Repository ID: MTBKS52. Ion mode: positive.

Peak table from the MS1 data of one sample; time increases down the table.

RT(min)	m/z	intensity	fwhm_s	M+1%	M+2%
16.08	597.611	3.7e1	4	-	-
16.08	486.499	2.0e1	4	-	-
16.09	674.664	5.7e1	4	-	-
16.09	563.533	4.8e1	11	-	-
16.09	653.673	2.6e1	7	-	-
16.09	703.704	2.5e1	7	-	-
16.09	693.699	2.0e1	4	-	-
16.09	507.271	2.0e1	4	-	-
16.09	485.346	1.7e1	5	-	-
16.10	526.537	6.7e1	4	-	-
16.10	539.536	5.8e1	4	-	-
16.11	512.514	7.1e1	10	-	-
16.11	498.504	4.8e1	10	-	-
16.11	615.567	4.6e1	10	-	-
16.11	525.512	4.3e1	7	-	-
16.11	541.544	3.8e1	8	-	-
16.11	677.667	3.3e1	8	-	-
16.11	223.986	2.9e1	4	-	-
16.11	684.637	2.7e1	4	-	-
16.11	478.449	2.1e1	6	-	-
16.11	186.148	2.0e1	11	-	-
16.12	581.577	6.7e1	4	-	-
16.12	621.612	6.0e1	22	-	-
16.12	609.605	5.3e1	9	-	-
16.12	603.563	4.4e1	3	-	-
16.12	668.625	4.2e1	6	-	-
16.12	182.963	3.9e1	5	-	-
16.12	265.961	3.6e1	8	-	-
16.12	514.534	3.0e1	5	-	-
16.12	413.281	3.0e1	4	-	-
16.12	691.710	2.5e1	4	-	-
16.13	633.621	6.0e1	4	-	-
16.13	546.501	5.7e1	11	-	-
16.13	586.541	5.0e1	4	-	-
16.13	158.969	4.8e1	7	-	-
16.13	688.666	4.3e1	4	62	-
16.13	528.541	3.6e1	5	-	-
16.13	186.980	3.5e1	9	-	-
16.13	521.483	3.0e1	7	-	-
16.13	490.434	1.9e1	7	-	-
16.13	531.381	1.7e1	6	-	-
16.13	464.420	1.6e1	4	-	-
16.13	581.587	6.3e1	14	-	-
16.13	508.481	6.2e1	7	-	-
16.13	647.625	4.1e1	3	-	-
16.13	586.527	3.9e1	5	-	-
16.13	661.638	3.6e1	8	-	-
16.13	557.568	1.9e1	8	-	-
16.13	355.269	1.8e1	3	-	-
16.14	678.687	4.5e1	14	-	-
16.14	407.331	2.6e1	4	-	-
16.14	427.302	2.4e1	4	-	-
16.15	579.562	6.8e1	26	-	-
16.15	139.986	6.5e1	4	-	-
16.15	146.981	5.0e1	26	-	-
16.15	511.516	3.6e1	3	-	-
16.15	640.582	3.3e1	4	-	-
16.15	740.703	1.5e1	5	-	-
16.15	701.683	1.5e1	4	-	-
16.16	624.634	6.9e1	10	-	-
16.16	644.612	6.8e1	26	-	-
16.16	558.504	4.1e1	7	-	-
16.16	692.710	3.7e1	3	-	-
16.16	513.513	3.0e1	4	-	-
16.16	249.913	1.8e1	4	-	-
16.17	660.628	6.6e1	3	-	-
16.17	635.632	4.5e1	5	-	-
16.17	518.473	2.9e1	7	-	-
16.17	543.574	2.0e1	6	-	-
16.17	507.460	2.0e1	4	-	-
16.17	456.459	1.7e1	3	-	-
16.17	750.755	1.3e1	4	-	-
16.18	141.961	6.9e1	3	-	-
16.18	184.988	6.9e1	10	-	-
16.18	631.592	4.3e1	24	-	-
16.19	664.667	6.2e1	6	-	-
16.19	496.486	6.1e1	9	-	-
16.19	672.648	5.3e1	18	-	-
16.19	546.507	5.1e1	6	-	-
16.19	537.524	4.9e1	18	-	-
16.19	338.341	3.7e1	7	-	-
16.19	575.524	3.6e1	6	-	-
16.19	182.967	3.5e1	2	-	-
16.19	625.642	3.3e1	6	-	-
16.19	487.358	2.3e1	4	-	-
16.19	685.652	2.1e1	9	-	-
16.19	308.894	1.4e1	5	-	-
16.19	369.305	1.3e1	4	-	-
16.19	510.504	6.1e1	3	-	-
16.19	658.635	5.6e1	5	-	-
16.19	496.479	5.4e1	5	-	-
16.19	319.299	4.9e1	3	-	-
16.19	688.676	4.5e1	8	-	-
16.19	656.610	3.9e1	8	-	-
16.19	645.613	3.4e1	4	-	-
16.19	110.020	2.6e1	11	-	-
16.19	732.739	2.0e1	4	-	-
16.19	669.636	1.9e1	8	-	-
16.20	522.493	6.5e1	5	-	-
16.20	603.560	3.8e1	2	-	-
